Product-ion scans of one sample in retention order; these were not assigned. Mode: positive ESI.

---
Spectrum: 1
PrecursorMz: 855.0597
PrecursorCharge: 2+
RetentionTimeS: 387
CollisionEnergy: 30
mz: [155.071,175.096,177.112,184.072,195.123,199.097,221.138,239.149,243.123,263.237,283.177,289.253,307.263,308.266,309.277,321.280,327.200,335.294]
intensity: [8,6,31,8,5,4,7,6,5,4,5,4,100,18,11,7,6,6]

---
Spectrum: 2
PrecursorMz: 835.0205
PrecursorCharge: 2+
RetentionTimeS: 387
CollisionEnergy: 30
mz: [173.078,184.073,307.263,308.265,309.278,349.183,355.070,393.210,437.237,481.262,525.288,569.316,654.627,1345.755,1346.754,1389.769,1390.779,1475.910]
intensity: [41,51,90,19,20,16,16,22,23,26,31,22,21,100,53,30,20,15]

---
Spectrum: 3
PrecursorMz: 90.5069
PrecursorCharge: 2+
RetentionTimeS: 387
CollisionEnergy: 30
mz: [44.049,72.081]
intensity: [100,5]

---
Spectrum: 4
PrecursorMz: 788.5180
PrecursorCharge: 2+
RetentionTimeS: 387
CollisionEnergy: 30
mz: [177.112,184.073,185.077,307.263]
intensity: [6,100,6,20]

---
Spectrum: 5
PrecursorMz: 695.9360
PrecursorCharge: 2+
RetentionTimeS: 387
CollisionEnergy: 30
mz: [245.227,262.253,280.266,307.263,308.266,309.279,349.185,437.235,552.332,660.636,678.641,1067.583,1068.583,1111.609,1112.612,1197.744,1373.835,1374.836]
intensity: [8,7,8,44,9,20,7,12,7,8,26,100,40,78,40,8,31,18]

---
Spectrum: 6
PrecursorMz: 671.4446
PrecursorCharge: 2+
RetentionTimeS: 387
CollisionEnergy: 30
mz: [155.070,177.112,195.124,245.228,252.270,264.268,282.279,283.283,300.290,301.295,307.263,308.267,309.280,335.170,634.613,635.616,652.624,653.628]
intensity: [11,30,9,8,8,31,84,19,37,9,100,15,18,10,16,18,61,64]

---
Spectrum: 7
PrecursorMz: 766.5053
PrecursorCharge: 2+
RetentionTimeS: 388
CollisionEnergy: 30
mz: [155.071,175.097,177.112,184.073,195.123,199.096,239.149,243.123,264.268,283.174,289.252,307.263,308.266,309.277,321.279,577.517,665.322,1508.918]
intensity: [10,4,26,5,6,6,7,7,6,5,4,100,11,10,5,5,6,4]

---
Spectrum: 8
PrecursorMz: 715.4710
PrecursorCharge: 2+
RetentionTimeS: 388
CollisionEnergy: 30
mz: [149.133,155.070,163.148,175.097,177.112,195.122,199.097,239.148,243.123,245.227,263.238,287.149,306.280,307.263,308.266,309.279,331.174,339.288]
intensity: [4,7,4,5,22,5,5,8,8,7,5,5,17,100,14,8,4,5]

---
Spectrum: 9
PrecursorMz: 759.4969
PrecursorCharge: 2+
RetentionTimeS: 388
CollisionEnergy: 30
mz: [155.070,175.097,177.112,184.073,195.123,239.148,243.123,245.226,283.175,289.254,307.263,308.266,309.278,313.273,314.277,339.290]
intensity: [6,5,20,63,4,7,5,6,5,4,100,13,8,61,17,8]

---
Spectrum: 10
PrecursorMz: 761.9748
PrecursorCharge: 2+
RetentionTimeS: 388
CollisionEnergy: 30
mz: [184.073,185.077,307.263,308.266,309.279,457.228,481.264,495.266,551.328,607.391,699.466,743.493,1199.660,1200.662,1243.685,1244.685,1329.816,1505.913]
intensity: [100,11,29,5,10,5,5,7,15,9,5,5,47,21,26,11,5,5]

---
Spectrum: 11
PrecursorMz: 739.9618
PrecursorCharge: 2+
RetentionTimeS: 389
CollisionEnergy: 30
mz: [306.279,307.263,308.264,309.278,393.211,433.233,437.236,481.259,699.460,743.487,1155.634,1156.637,1199.661,1200.662,1241.756,1329.803,1461.898,1462.888]
intensity: [58,58,8,21,9,17,9,10,8,10,100,41,57,25,8,8,17,8]

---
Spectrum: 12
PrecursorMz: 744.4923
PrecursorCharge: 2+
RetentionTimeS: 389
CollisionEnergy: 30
mz: [155.070,175.097,177.112,184.073,195.123,199.096,239.149,306.280,307.263,308.262,308.294,309.281,321.279,603.535]
intensity: [6,4,18,100,5,4,5,10,62,4,9,7,5,15]

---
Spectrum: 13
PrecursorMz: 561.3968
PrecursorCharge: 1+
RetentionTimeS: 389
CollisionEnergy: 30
mz: [89.059,561.397]
intensity: [1,100]

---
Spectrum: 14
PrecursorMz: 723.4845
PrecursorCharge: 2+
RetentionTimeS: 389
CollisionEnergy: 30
mz: [155.070,177.112,184.073,195.123,306.279,307.262,308.266,309.278,313.273,495.266,496.271,551.329,552.332,607.391,608.393,663.452,705.581]
intensity: [7,11,8,5,5,36,20,10,9,54,5,100,12,69,9,17,7]

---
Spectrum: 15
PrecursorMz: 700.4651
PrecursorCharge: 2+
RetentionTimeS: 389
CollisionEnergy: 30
mz: [155.070,175.097,177.112,195.122,239.149,243.123,245.227,264.268,282.278,307.263,308.295,309.277,311.294,321.277,331.174,664.628,681.655,682.635]
intensity: [14,8,33,9,9,8,9,15,24,100,13,18,20,8,8,9,14,15]

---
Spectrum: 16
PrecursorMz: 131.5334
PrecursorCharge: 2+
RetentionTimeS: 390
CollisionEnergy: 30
mz: [78.999,86.096,88.004,90.507,91.505,99.512,100.510,111.020,111.522,112.018,131.533]
intensity: [9,38,12,62,7,51,6,100,9,11,13]

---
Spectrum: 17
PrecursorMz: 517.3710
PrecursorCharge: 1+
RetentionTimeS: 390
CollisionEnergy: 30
mz: [517.168,517.208,517.371,517.527,517.576]
intensity: [1,1,100,1,1]

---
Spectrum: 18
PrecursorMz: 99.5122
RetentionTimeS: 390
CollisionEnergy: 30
mz: [58.029,69.033,83.086]
intensity: [70,100,59]

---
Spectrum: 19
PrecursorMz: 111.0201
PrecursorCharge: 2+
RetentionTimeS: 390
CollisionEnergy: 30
mz: [69.994,78.999,79.997,83.997,88.004,90.507,91.009,91.505,99.512,100.510,111.020,115.964,131.534,133.974,138.980]
intensity: [7,41,5,15,24,100,6,10,54,4,67,11,6,6,7]

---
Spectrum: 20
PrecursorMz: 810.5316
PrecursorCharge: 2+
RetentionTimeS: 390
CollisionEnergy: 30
mz: [155.070,175.096,177.112,184.073,195.123,239.149,262.253,264.268,282.279,283.174,307.263,308.266,309.277,321.279,331.176,333.281,552.536,630.619]
intensity: [9,5,26,100,6,8,7,43,5,7,91,12,14,11,6,5,7,7]

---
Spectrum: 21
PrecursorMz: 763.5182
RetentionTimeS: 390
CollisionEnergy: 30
mz: [89.060,101.071,184.073]
intensity: [4,100,12]

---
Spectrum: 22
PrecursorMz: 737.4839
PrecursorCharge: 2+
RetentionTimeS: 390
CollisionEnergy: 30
mz: [155.070,175.096,177.112,195.123,221.138,239.148,245.227,263.238,307.263,308.265,309.279,433.233,552.335]
intensity: [8,5,26,5,4,6,5,5,100,17,44,9,4]

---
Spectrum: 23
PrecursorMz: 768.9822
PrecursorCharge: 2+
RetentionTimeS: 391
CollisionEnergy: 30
mz: [184.074,305.156,307.263,308.266,309.279,349.184,393.211,437.235,481.261,525.288,1199.649,1213.677,1214.677,1257.703,1258.697,1343.826,1519.938,1520.944]
intensity: [15,15,66,13,16,12,12,16,23,13,17,100,44,60,25,12,18,13]

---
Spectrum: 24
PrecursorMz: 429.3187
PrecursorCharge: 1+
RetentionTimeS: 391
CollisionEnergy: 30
mz: [165.091,429.318]
intensity: [2,100]

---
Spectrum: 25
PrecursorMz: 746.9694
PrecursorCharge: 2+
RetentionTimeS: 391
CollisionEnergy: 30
mz: [184.073,185.077,299.258,305.156,307.263,309.277,393.209,437.235,481.260,525.287,605.547,1169.648,1170.654,1213.677,1214.682,1475.905,1476.906]
intensity: [100,5,15,4,15,5,5,6,5,4,10,25,10,17,8,7,4]

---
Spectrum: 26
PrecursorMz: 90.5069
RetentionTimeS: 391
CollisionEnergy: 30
mz: [44.049]
intensity: [100]

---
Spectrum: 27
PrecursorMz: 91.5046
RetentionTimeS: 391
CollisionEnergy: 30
mz: [45.053,55.057]
intensity: [100,90]

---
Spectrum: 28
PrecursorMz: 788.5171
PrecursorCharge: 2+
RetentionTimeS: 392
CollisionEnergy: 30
mz: [177.112,184.073,185.077,307.263]
intensity: [5,100,8,15]

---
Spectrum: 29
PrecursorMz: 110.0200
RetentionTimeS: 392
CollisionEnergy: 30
mz: [42.034,68.993,77.999,78.999,82.997,83.997,87.004,88.004,89.008,90.008,98.014,99.014,110.020]
intensity: [19,8,62,24,5,4,35,37,15,9,6,3,100]

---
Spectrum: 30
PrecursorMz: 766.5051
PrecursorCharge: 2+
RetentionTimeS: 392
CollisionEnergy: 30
mz: [155.070,175.097,177.112,184.074,195.123,199.097,239.149,243.122,245.227,264.268,283.177,289.252,307.263,308.267,309.279,321.280,577.519,665.322]
intensity: [10,7,28,8,7,7,10,5,6,7,5,5,100,9,18,11,6,9]

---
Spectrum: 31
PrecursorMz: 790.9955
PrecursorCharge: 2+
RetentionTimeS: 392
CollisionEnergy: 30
mz: [177.113,184.073,185.077,261.132,307.263,309.278,321.280,393.213,437.236,481.262,525.290,605.552,1243.693,1257.703,1258.697,1301.733,1302.737,1563.977]
intensity: [12,100,17,10,48,17,14,15,15,15,11,16,16,67,31,39,18,10]

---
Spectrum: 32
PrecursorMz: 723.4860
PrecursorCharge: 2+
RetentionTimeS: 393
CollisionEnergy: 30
mz: [155.070,177.112,184.074,239.149,307.262,308.264,309.278,313.274,321.279,341.270,495.266,496.270,551.328,552.333,607.392,608.396,663.452,705.585]
intensity: [7,14,7,5,36,14,21,10,6,5,54,5,100,8,69,7,22,9]

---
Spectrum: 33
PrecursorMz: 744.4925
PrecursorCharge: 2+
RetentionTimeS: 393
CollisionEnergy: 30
mz: [155.070,177.112,184.073,195.123,306.279,307.263,308.295,309.277,321.278,603.535]
intensity: [5,14,100,4,9,42,8,7,7,12]

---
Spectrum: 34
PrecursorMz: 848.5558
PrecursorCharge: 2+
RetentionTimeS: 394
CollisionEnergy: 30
mz: [155.070,177.112,184.074,186.058,282.280,283.286,300.288,305.246,307.263,309.279,310.276,311.315,649.634,650.634,666.642,667.643,668.647]
intensity: [5,18,8,12,11,5,5,6,8,100,11,6,11,5,9,49,20]

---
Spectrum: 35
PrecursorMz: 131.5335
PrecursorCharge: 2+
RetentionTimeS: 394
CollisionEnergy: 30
mz: [78.999,86.096,88.004,90.507,91.505,99.512,100.510,111.020,111.522,112.018,131.533]
intensity: [9,38,11,59,7,49,6,100,8,11,14]

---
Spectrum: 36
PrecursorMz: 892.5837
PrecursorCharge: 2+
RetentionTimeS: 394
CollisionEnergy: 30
mz: [155.070,175.097,177.112,230.140,305.247,309.279,310.282]
intensity: [4,4,16,6,5,100,17]

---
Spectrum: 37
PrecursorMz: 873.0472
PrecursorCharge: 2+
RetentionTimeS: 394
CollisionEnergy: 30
mz: [309.279,310.278,437.235,481.263,525.290,569.316,575.503,692.652,693.659,874.554,1419.799,1420.811,1421.823,1463.864,1464.886,1507.929,1508.915,1551.958]
intensity: [100,17,11,16,20,16,11,15,18,32,39,28,10,13,10,9,10,11]

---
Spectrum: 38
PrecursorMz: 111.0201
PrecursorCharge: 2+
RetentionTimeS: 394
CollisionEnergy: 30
mz: [69.994,78.999,83.997,88.004,90.507,91.009,91.505,99.512,100.510,111.020,115.964,131.533,133.974,138.980]
intensity: [6,36,12,21,100,6,8,53,5,65,11,6,6,8]

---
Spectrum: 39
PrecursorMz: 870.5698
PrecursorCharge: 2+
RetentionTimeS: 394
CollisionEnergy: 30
mz: [177.112,305.246,307.263,309.279,310.282]
intensity: [14,6,5,100,14]

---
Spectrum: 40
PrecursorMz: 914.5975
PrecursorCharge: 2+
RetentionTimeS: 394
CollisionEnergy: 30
mz: [177.112,305.248,309.279,310.282,311.294]
intensity: [14,5,100,13,5]

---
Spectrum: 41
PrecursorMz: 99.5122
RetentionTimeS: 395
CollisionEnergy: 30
mz: [58.029,69.034,82.065,83.085]
intensity: [78,100,53,49]

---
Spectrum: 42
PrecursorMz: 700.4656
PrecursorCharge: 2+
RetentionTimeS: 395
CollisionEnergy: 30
mz: [155.070,175.096,177.112,195.122,199.097,245.226,263.236,264.269,282.280,300.288,307.262,308.262,308.296,309.280,321.278,331.174,681.658,682.641]
intensity: [13,9,33,14,11,9,11,14,37,9,100,14,16,27,14,10,17,25]

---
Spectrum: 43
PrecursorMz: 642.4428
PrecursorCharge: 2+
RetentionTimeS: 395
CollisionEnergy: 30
mz: [155.070,177.112,282.279,309.279,311.294,312.298,623.616,624.602,627.426]
intensity: [5,7,5,6,100,15,5,6,4]

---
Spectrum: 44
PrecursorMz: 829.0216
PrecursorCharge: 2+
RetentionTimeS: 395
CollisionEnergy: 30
mz: [184.074,309.279,310.281,393.208,437.237,481.264,525.290,569.310,648.626,830.537,1331.746,1332.754,1333.744,1375.803,1376.806,1419.879,1420.876,1463.916]
intensity: [15,100,20,10,15,20,17,12,11,32,46,26,10,18,12,14,10,12]

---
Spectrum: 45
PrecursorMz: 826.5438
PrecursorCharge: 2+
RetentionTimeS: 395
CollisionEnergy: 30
mz: [155.070,177.112,184.073,262.253,264.268,305.246,306.252,307.262,309.279,310.282,323.295,628.604]
intensity: [4,13,18,12,6,5,5,7,100,13,6,4]

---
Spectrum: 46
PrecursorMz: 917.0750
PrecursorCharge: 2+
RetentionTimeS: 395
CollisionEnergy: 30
mz: [309.279,310.282,349.182,393.210,437.236,481.261,525.287,569.315,613.330,795.521,918.588,1507.853,1508.853,1509.866,1551.921,1552.938,1595.985,1640.016]
intensity: [100,17,7,8,9,11,13,11,9,14,22,36,28,7,12,9,8,8]

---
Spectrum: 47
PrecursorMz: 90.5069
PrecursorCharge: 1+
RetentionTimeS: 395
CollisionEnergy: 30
mz: [44.049]
intensity: [100]

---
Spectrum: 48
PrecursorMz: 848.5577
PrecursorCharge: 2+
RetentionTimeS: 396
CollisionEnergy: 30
mz: [155.070,177.112,184.073,186.058,282.278,283.284,305.248,309.279,310.278,649.633,666.641,667.643,668.647]
intensity: [4,14,6,7,7,5,5,100,11,8,5,31,12]

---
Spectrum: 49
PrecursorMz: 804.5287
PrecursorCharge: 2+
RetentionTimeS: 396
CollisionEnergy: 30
mz: [155.070,177.112,184.073,239.149,264.268,282.279,283.175,300.289,301.293,305.248,307.264,309.279,310.282,622.612,623.616,624.620,641.626]
intensity: [5,16,11,4,4,6,4,8,5,5,7,100,15,6,35,13,4]

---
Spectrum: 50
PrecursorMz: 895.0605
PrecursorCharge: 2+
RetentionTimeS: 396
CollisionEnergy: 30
mz: [309.279,310.283,349.183,393.209,437.234,481.260,525.288,569.313,613.326,1463.828,1464.830,1507.889,1508.902,1551.961,1552.963,1595.984,1596.979,1640.021]
intensity: [100,18,7,10,10,15,17,15,9,44,23,15,9,10,7,10,7,6]

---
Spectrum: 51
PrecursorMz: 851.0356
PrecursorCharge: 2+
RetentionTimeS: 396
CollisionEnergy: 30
mz: [184.073,309.279,310.282,349.182,393.208,437.235,481.263,525.288,569.311,613.331,1375.773,1376.769,1419.831,1420.838,1463.906,1507.927,1508.940,1551.964]
intensity: [19,100,18,9,9,13,18,20,14,8,52,27,18,11,15,13,8,10]

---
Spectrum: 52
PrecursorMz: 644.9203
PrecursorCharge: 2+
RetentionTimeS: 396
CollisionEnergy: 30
mz: [177.112,309.279,311.294,312.297,335.168,337.273,741.387,785.427,829.439,873.462,961.518,962.523,1005.539,1007.648,1051.677,1052.677,1095.702,1139.724]
intensity: [8,21,100,20,10,5,6,6,8,5,69,26,9,8,8,5,8,7]

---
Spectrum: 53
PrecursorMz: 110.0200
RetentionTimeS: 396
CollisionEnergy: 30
mz: [42.034,68.993,69.994,77.999,78.999,82.997,83.997,87.004,88.004,89.008,90.008,98.014,99.013,110.020]
intensity: [19,10,3,70,26,5,3,37,34,17,10,6,3,100]

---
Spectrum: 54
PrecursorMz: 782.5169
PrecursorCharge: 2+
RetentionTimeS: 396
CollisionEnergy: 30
mz: [155.070,177.112,184.073,239.149,264.269,305.247,306.250,307.263,309.279,310.282,323.295]
intensity: [5,15,17,5,18,6,5,6,100,15,6]

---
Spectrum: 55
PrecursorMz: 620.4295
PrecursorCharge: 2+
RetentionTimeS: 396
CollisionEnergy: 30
mz: [133.086,155.070,177.112,264.269,309.279,311.294,312.298,602.454]
intensity: [25,4,7,4,5,100,15,6]

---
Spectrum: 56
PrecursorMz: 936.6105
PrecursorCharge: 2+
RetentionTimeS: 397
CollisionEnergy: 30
mz: [177.112,305.248,309.279,310.282,854.519,936.623]
intensity: [13,7,100,13,4,15]

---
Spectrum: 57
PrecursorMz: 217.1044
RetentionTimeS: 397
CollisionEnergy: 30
mz: [86.999,217.104]
intensity: [1,100]

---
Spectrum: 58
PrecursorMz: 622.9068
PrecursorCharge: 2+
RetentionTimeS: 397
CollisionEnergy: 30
mz: [133.086,264.268,282.279,300.290,309.279,311.294,312.298,741.382,785.412,829.434,917.492,918.494,919.613,961.519,963.623,1007.640,1051.671,1095.699]
intensity: [11,15,5,5,18,100,17,7,7,4,69,25,4,12,7,8,9,8]

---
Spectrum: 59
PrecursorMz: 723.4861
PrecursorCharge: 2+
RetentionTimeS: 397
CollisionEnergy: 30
mz: [177.113,184.074,306.278,307.263,308.267,309.279,313.274,321.279,495.266,496.271,551.329,552.329,607.391,608.392,663.456,705.583]
intensity: [11,7,5,19,7,17,9,4,57,5,100,9,69,11,17,8]

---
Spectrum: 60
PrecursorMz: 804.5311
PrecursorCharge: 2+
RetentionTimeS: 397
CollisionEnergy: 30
mz: [177.112,184.073,282.278,300.292,305.248,309.279,310.283,623.617,624.620]
intensity: [12,9,5,4,6,100,13,26,10]

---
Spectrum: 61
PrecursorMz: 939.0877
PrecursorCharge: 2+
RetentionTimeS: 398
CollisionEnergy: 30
mz: [309.279,310.282,335.297,349.183,393.209,437.238,481.261,525.287,569.313,613.331,1507.913,1551.883,1552.883,1595.951,1596.929,1640.027,1684.040,1685.038]
intensity: [100,21,6,7,6,8,10,11,12,9,7,46,27,17,9,8,7,7]

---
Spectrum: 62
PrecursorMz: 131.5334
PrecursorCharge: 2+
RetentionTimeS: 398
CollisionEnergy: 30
mz: [78.999,86.096,88.004,90.507,91.009,91.505,99.512,100.510,111.020,111.522,112.018,131.533]
intensity: [11,38,10,77,4,9,54,7,100,9,13,12]

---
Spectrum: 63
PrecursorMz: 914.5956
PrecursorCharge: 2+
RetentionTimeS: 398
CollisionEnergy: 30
mz: [177.112,309.279,310.282]
intensity: [13,100,13]

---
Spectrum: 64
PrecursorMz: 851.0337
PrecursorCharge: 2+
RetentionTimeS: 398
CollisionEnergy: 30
mz: [184.073,309.279,310.282,349.183,393.210,437.236,481.263,525.288,569.314,1375.772,1376.769,1419.822,1420.823,1463.904,1464.894,1507.937,1508.932,1551.954]
intensity: [12,100,17,9,8,10,15,15,9,52,27,22,10,10,8,11,7,7]

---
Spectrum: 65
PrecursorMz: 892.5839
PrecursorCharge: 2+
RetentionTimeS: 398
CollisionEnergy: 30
mz: [177.112,305.247,309.279,310.282,892.596]
intensity: [13,5,100,13,9]

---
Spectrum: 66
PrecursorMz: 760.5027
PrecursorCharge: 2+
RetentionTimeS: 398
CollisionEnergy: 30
mz: [177.112,184.073,309.279,310.282,313.274,314.277]
intensity: [7,100,52,6,11,6]

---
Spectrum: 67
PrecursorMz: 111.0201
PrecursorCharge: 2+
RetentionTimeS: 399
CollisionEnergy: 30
mz: [69.994,78.999,83.997,88.004,90.507,91.009,91.505,99.512,111.020,115.964,131.533,133.975,138.980]
intensity: [6,46,13,21,100,6,9,59,77,12,6,8,7]

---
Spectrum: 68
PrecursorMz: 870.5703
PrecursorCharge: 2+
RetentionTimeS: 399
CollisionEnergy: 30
mz: [177.112,305.247,309.279,310.282]
intensity: [13,4,100,14]

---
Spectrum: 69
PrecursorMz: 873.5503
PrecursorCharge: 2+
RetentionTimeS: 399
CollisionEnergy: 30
mz: [309.279,310.279,393.210,437.235,481.262,525.288,569.316,692.655,693.659,873.558,1419.800,1420.800,1421.797,1463.853,1464.856,1507.932,1508.927,1551.957]
intensity: [47,9,4,4,6,7,5,5,4,100,21,15,5,8,5,4,4,4]

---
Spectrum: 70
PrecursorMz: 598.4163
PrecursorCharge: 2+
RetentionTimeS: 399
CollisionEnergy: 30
mz: [133.086,155.070,177.112,311.294,312.298]
intensity: [22,4,6,100,14]

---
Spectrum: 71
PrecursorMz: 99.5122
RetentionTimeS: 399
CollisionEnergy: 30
mz: [58.029,69.033,82.065,83.086]
intensity: [69,100,38,54]

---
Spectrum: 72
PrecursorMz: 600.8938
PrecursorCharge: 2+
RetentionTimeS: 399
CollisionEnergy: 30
mz: [133.086,135.117,149.133,263.236,266.153,311.294,312.298,321.135,476.389,545.493,585.418,873.465,874.469,917.492,919.597,963.623,1007.646,1051.672]
intensity: [16,11,7,9,10,100,16,7,9,7,17,80,25,16,7,10,11,7]

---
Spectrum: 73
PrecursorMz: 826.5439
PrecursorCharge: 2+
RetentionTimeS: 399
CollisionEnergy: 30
mz: [177.112,184.073,262.253,309.279,310.282]
intensity: [12,9,5,100,14]

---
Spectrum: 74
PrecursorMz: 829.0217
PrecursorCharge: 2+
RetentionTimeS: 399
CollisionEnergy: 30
mz: [166.098,184.074,309.279,310.282,349.183,393.209,437.236,481.263,525.288,569.316,648.630,1331.744,1332.745,1375.789,1376.786,1419.888,1463.897,1507.941]
intensity: [11,7,100,18,8,7,10,13,15,10,12,56,23,22,10,9,11,8]

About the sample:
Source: Lacticaseibacillus casei
Mass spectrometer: Thermo Orbitrap Exploris 120
Treatment: hydrogen peroxide oxidative stress
Genotype: evolved strain
Medium: MRS
Method: positive ion mode, reversed phase
Time: 2 hours
Dose: 1.5 mM
Material: bacterial cells
Project: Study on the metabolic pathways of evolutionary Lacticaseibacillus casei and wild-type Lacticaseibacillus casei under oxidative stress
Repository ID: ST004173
